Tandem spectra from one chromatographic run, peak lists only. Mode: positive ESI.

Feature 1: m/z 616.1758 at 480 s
>50%: 616.176 | 10-50%: 557.163,558.165 | <10%: 484.136,496.143,498.152,543.151,544.141,555.165,556.169,559.162,614.178,614.265

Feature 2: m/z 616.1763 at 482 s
>50%: 616.175 | 10-50%: 557.162,558.165 | <10%: 498.149,499.158,543.149,544.171,555.169,559.168,614.180

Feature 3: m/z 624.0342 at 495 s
>50%: 622.030 | 10-50%: 540.006 | <10%: 393.971,475.992,477.988,558.015

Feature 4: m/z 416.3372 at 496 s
>50%: 416.336 | 10-50%: 119.085,120.088,135.080,135.111,140.110,144.101,145.045,149.131,237.221,238.917,250.043,256.267,279.065,330.041,339.260,340.255,358.828

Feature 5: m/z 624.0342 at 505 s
>50%: 622.029 | 10-50%: 540.005 | <10%: 393.970,475.991,477.987,558.017

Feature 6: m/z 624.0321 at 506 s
>50%: 622.029 | 10-50%: 540.005 | <10%: 393.971,475.992,477.988,558.015

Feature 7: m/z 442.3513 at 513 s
>50%: 442.352 | 10-50%: 109.098,145.050,148.127,221.221,238.112,245.219,383.280 | <10%: 103.036,126.011,141.963,144.103,163.118,166.097,204.023,239.233,252.153,281.166

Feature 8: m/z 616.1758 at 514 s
>50%: 616.176 | 10-50%: 557.161,558.161,614.174 | <10%: 104.102,124.083,133.085,136.061,282.976,284.003,299.012,300.996,335.142,498.146,540.004,555.172,557.268,611.282

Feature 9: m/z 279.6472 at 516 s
>50%: 104.107,184.072 | 10-50%: 112.991,118.919,125.001,135.924,136.931,154.941,162.946,166.060,180.959,198.963,210.966,216.978,240.099,250.111 | <10%: 98.982,192.963

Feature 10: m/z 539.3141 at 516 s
>50%: 483.247 | 10-50%: 104.106,146.981,184.072,337.274,473.194,484.249,502.329 | <10%: 125.000,175.145,176.991,181.028,221.018,319.193,439.214,455.176,474.208,483.333

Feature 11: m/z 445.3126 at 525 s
>50%: 445.310 | <10%: 125.096,128.994,133.062,133.108,155.174,165.086,176.993,177.128,219.130,254.884,265.798,274.992,303.090,327.157,339.087,347.936,404.962

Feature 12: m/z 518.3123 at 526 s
>50%: 104.105,184.070,459.239 | 10-50%: 146.979,313.269,460.243,518.311 | <10%: 105.108,124.997,162.943,236.981,240.093,314.274,415.221,459.312,461.246,478.321,486.270

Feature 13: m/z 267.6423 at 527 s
>50%: 104.106,184.070 | 10-50%: 100.911,112.988,118.916,124.999,131.001,136.928,154.938,162.944,163.952,172.947,180.956,192.953,198.963,210.964,216.980,228.971

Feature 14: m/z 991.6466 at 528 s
>50%: 496.330 | 10-50%: 104.104,184.070,497.331,991.646 | <10%: 478.317,498.332

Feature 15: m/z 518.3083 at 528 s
>50%: 459.237 | 10-50%: 104.104,146.978,184.068,313.266,460.240,518.308 | <10%: 180.952,314.269,461.244,478.316

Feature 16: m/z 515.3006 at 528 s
>50%: 459.236 | 10-50%: 104.104,146.977,313.265,460.239,478.315 | <10%: 162.943,180.953,184.068,240.092,314.269,415.213,419.247,479.321,485.763

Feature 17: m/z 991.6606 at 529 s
>50%: 496.335 | 10-50%: 104.106,184.072,497.338 | <10%: 478.324,498.339,991.660

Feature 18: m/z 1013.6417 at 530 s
>50%: 518.315 | 10-50%: 104.105,459.244,496.336,519.318,1013.635 | <10%: 184.070,460.247,497.335,510.344,520.325

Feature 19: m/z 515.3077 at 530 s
>50%: 104.105,459.243 | 10-50%: 146.980,184.070,313.270,478.324 | <10%: 124.999,162.945,180.957,239.237,240.097,314.271,334.958,449.183,460.245,479.325,485.768,515.314

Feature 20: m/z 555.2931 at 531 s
>50%: 155.010 | 10-50%: 98.985,184.072,239.237,313.274,314.279,316.985,317.067,391.028,467.214,496.340 | <10%: 97.105,104.105,109.104,154.945,228.980,294.986,431.181

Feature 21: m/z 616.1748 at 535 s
>50%: 557.160,558.158,616.172 | 10-50%: 184.072,197.006,229.129,239.827,340.050,380.287,464.389,465.393,473.990,540.005,544.344,545.358,559.177,571.732,614.189

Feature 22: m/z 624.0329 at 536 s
>50%: 622.029 | 10-50%: 540.005 | <10%: 475.992,477.989,558.014

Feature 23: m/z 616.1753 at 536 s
>50%: 616.175 | 10-50%: 464.393,465.389,527.356,557.161,557.231,558.167 | <10%: 112.047,225.027,285.884,339.296,446.373,477.987,499.145,544.355,555.165,558.014,559.173

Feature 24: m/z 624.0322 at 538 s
>50%: 622.029 | 10-50%: 540.005 | <10%: 393.970,455.985,475.993,477.990,558.015

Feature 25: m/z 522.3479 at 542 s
>50%: 184.071 | 10-50%: 104.105,522.347 | <10%: 124.997,185.074,339.283,504.336

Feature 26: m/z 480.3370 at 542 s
>50%: 104.105,124.998,184.070,480.337 | 10-50%: 166.060,181.024,240.096 | <10%: 98.982,105.108,185.073,241.097

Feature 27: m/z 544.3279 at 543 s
>50%: 485.255 | 10-50%: 104.105,146.979,184.071,339.283,486.258,544.327 | <10%: 105.106,176.991,340.287,441.229,473.136,473.187,475.206,487.257,504.335,523.359

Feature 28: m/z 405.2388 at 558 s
>50%: 113.000,169.024 | 10-50%: 107.006,120.957,163.990,170.027,211.139,219.165,254.009,331.960,338.782,381.107 | <10%: 149.984,191.179,279.018,287.236,314.059,366.348

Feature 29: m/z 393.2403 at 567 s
>50%: 112.999,169.027 | 10-50%: 95.086,96.958,139.014,149.023,155.009,157.102,157.993,169.113,177.160,184.082,184.994,190.095,267.083,283.211,297.980,331.953

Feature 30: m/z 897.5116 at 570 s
>50%: 169.024,337.270 | 10-50%: 112.999,187.034,263.234,338.273,431.251 | <10%: 170.027,245.224,339.277,432.256

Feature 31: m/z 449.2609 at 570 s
>50%: 112.999,169.024,337.270 | 10-50%: 187.035,338.274 | <10%: 95.084,105.068,107.085,109.100,119.084,121.100,123.115,133.099,135.115,147.116,149.130,245.223,263.233

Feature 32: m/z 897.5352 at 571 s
>50%: 169.028,337.278 | 10-50%: 113.001,187.039,263.241,338.282,431.261 | <10%: 170.031,245.228,339.284,432.263

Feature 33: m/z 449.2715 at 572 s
>50%: 113.001,169.028,337.278 | 10-50%: 187.038,338.281 | <10%: 95.086,105.071,109.102,121.104,123.118,133.103,147.119,161.135,163.150,170.030,175.150,245.230,263.240

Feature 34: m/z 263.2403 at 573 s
>50%: 150.949,168.960 | 10-50%: 95.082,118.921,136.934,186.970,204.983,206.973,224.989 | <10%: 102.927,107.061,133.108,145.099,150.976,192.957,217.096,219.881,245.014

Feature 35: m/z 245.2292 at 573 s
>50%: 136.933,150.949 | 10-50%: 118.921,120.938,136.995,154.942,168.962,186.970 | <10%: 58.071,105.073,135.114,137.972,157.104,160.123,164.910,176.161,204.991,228.155

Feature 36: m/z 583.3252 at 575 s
>50%: 155.010 | 10-50%: 98.984,109.027,123.120,166.092,169.028,267.271,306.158,341.308,342.309,429.318,558.017 | <10%: 161.060,177.114,223.951,268.265,456.928,477.212

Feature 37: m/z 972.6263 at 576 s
>50%: 524.370 | 10-50%: 104.106,184.073,525.372 | <10%: 341.305,506.362,526.377

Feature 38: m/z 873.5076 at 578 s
>50%: 169.024,313.270,337.269,447.241 | 10-50%: 112.998,134.979,187.033,263.232,314.272,338.272,407.250,448.245 | <10%: 170.028,245.224,315.272,339.278,431.248,449.246

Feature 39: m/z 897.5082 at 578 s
>50%: 471.241 | 10-50%: 134.980,169.024,313.269,337.269,338.273,447.241,448.246,472.245 | <10%: 112.998,187.033,245.223,263.232,314.272,377.258,431.247,473.249

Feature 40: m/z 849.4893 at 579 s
>50%: 169.020,313.262 | 10-50%: 314.265,407.240 | <10%: 112.995,170.023,187.029,239.228,315.267,408.243

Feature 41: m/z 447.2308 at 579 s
>50%: 112.995,169.020,313.262,337.260,447.232 | 10-50%: 109.097,134.976,187.029,263.227,314.265,338.263 | <10%: 95.081,121.098,135.113,147.112,161.126,209.011,353.251

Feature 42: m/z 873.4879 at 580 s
>50%: 169.020,313.262,447.231 | 10-50%: 134.976,314.265,337.261,407.238,448.234 | <10%: 112.995,170.023,187.029,263.229,338.262,431.239,449.235

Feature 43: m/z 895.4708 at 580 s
>50%: 447.230,471.229 | 10-50%: 169.019,313.261,337.261,448.234,472.233 | <10%: 134.976,209.009,314.259,338.263,407.239,469.213,473.238

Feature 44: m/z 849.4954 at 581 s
>50%: 169.021,313.264 | 10-50%: 314.267,407.243 | <10%: 112.996,170.024,187.030,239.229,315.269,408.246

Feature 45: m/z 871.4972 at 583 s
>50%: 447.245 | 10-50%: 169.024,313.271,448.248 | <10%: 134.980,337.270,407.254,449.248

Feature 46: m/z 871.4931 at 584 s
>50%: 447.243 | 10-50%: 169.024,313.270,448.246 | <10%: 134.979,337.269,449.249

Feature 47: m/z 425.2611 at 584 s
>50%: 112.998,169.024,313.270 | 10-50%: 314.273 | <10%: 95.083,109.099,170.027,187.034,239.234,257.246,315.276

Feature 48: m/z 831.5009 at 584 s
>50%: 169.024 | 10-50%: 313.270,407.249 | <10%: 112.998,170.027,239.235,408.254

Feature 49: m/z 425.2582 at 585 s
>50%: 112.998,169.023,313.268 | 10-50%: 314.271 | <10%: 95.083,109.099,170.026,187.033,239.232,257.243

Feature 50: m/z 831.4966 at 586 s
>50%: 169.023 | 10-50%: 112.997,313.268,407.247 | <10%: 170.026,314.269,408.247

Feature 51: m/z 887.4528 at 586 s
>50%: 313.269,463.210,466.319,887.451 | 10-50%: 206.968,294.309,312.318,314.272,448.303,464.206,481.213,557.193,575.191,617.209,631.222,649.225,855.433,869.448

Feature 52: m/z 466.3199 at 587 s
>50%: 294.310 | 10-50%: 295.314,312.320,392.282,448.307 | <10%: 98.980,112.997,150.946,155.006,169.027,170.027,242.970,296.314,313.326,337.269,393.293,449.314,466.322

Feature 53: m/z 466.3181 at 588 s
>50%: 294.308 | 10-50%: 155.006,295.311,312.317,392.286,466.319 | <10%: 98.982,110.094,169.019,212.984,313.266,313.319,337.277,339.285,393.281,448.304,463.285,464.303

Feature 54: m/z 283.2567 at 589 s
>50%: 184.926,186.926,187.934,188.922,196.919,197.929,202.936,204.936,210.937 | 10-50%: 135.110,156.915,189.928,191.926,194.922,199.925,200.936,240.946,242.952

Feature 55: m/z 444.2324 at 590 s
>50%: 169.023,313.268 | 10-50%: 112.997,134.979,209.015,314.270 | <10%: 109.099,150.942,168.954,186.965,187.032,224.980,242.990,318.962,336.971,353.261,429.232,431.157

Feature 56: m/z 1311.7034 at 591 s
>50%: 887.454 | 10-50%: 313.267,463.211,869.438,888.457,889.460 | <10%: 169.024,447.239,466.321,469.222,481.220,575.198,631.219,649.230,855.428,856.414,887.590,890.450

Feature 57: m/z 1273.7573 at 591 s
>50%: 169.023,313.268,407.248 | 10-50%: 314.271,408.251 | <10%: 112.997,170.027,187.032,425.258

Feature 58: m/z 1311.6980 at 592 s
>50%: 887.448,888.449 | 10-50%: 313.263,463.207,889.454 | <10%: 336.970,407.242,447.240,464.215,466.320,469.219,557.181,575.195,613.194,631.216,855.418,856.436,869.450

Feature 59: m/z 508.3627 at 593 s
>50%: 169.021,184.068 | 10-50%: 104.102,112.996,124.997,150.943,168.951,181.023,206.965,224.979,240.094,338.303,339.278,407.183,449.194,463.202,467.202,508.363

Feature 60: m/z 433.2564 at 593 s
>50%: 112.995,169.020 | 10-50%: 149.128 | <10%: 93.066,95.084,109.098,121.094,124.089,134.972,135.111,139.009,147.079,170.023,177.156,222.054,279.175,308.174,431.272

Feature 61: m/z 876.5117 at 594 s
>50%: 169.020,313.263,339.277 | 10-50%: 112.994,187.030,314.265,340.280,407.240,433.255,447.231,448.234 | <10%: 170.024,337.262,341.281,408.245,434.258,449.240

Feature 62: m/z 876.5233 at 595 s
>50%: 169.023,313.268,339.282 | 10-50%: 112.996,314.270,340.286,407.247,433.260,447.240,448.243 | <10%: 170.026,187.032,265.248,337.267,408.251,434.265,449.243

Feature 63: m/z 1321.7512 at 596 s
>50%: 447.239,473.253 | 10-50%: 448.241,474.258 | <10%: 169.024,339.283,407.247,449.244,469.218,471.237,475.261

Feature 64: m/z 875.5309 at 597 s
>50%: 169.025,313.271,339.286 | 10-50%: 112.998,314.274,340.290,407.253,433.269,447.243,448.248 | <10%: 170.028,187.035,265.249,408.259,434.270,449.249

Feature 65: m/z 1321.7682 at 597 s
>50%: 447.245,473.260 | 10-50%: 448.248,474.262 | <10%: 169.024,313.274,339.286,433.266,449.249,469.226,471.242,475.264

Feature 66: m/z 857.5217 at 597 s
>50%: 169.024 | 10-50%: 112.999,313.269,433.270 | <10%: 170.027,187.032,247.240,265.253,314.275,339.284,340.291,407.252,408.252,431.269,435.276

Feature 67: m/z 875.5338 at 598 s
>50%: 169.025,313.272,339.288 | 10-50%: 187.036,340.291,407.253,433.270,447.246 | <10%: 112.999,170.029,314.275,341.293,408.256,434.272,448.248

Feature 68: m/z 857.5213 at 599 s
>50%: 169.025 | 10-50%: 112.999,313.272,407.254,433.265 | <10%: 170.028,187.036,265.244,309.277,339.288,434.277,447.245

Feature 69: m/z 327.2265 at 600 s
>50%: 327.227 | 10-50%: 97.106,135.112,137.146,173.136,183.110,186.217,189.938,239.957,241.157,257.077,299.892,325.212 | <10%: 155.057,169.098,175.138,177.156,283.212

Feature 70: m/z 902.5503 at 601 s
>50%: 169.025,339.287 | 10-50%: 340.290,433.267 | <10%: 112.999,170.027,187.035,265.252,341.294,434.270,447.242,448.247,473.259,474.262

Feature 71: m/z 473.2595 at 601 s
>50%: 134.980,339.286,473.260 | 10-50%: 209.015,340.288 | <10%: 109.104,112.999,125.095,135.116,135.138,150.945,169.024,187.036,341.293,361.277,379.276,441.226,471.210

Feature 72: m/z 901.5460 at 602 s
>50%: 169.025,339.287 | 10-50%: 340.290,433.267,473.259 | <10%: 112.998,170.028,187.035,265.250,341.295,434.272,447.243,448.247,474.263

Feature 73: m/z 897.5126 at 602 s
>50%: 169.024,339.287,447.244,473.260 | 10-50%: 134.980,433.269,448.248,474.262 | <10%: 112.998,187.035,265.251,313.271,337.272,340.290,449.251,475.263

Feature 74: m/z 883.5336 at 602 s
>50%: 169.025 | 10-50%: 112.999,339.286,433.265,473.259 | <10%: 170.028,247.238,265.251,340.291,434.268,447.240

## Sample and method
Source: Homo sapiens
Acquired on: maXis
This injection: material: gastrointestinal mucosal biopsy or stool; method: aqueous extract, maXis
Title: Human dataset
Repository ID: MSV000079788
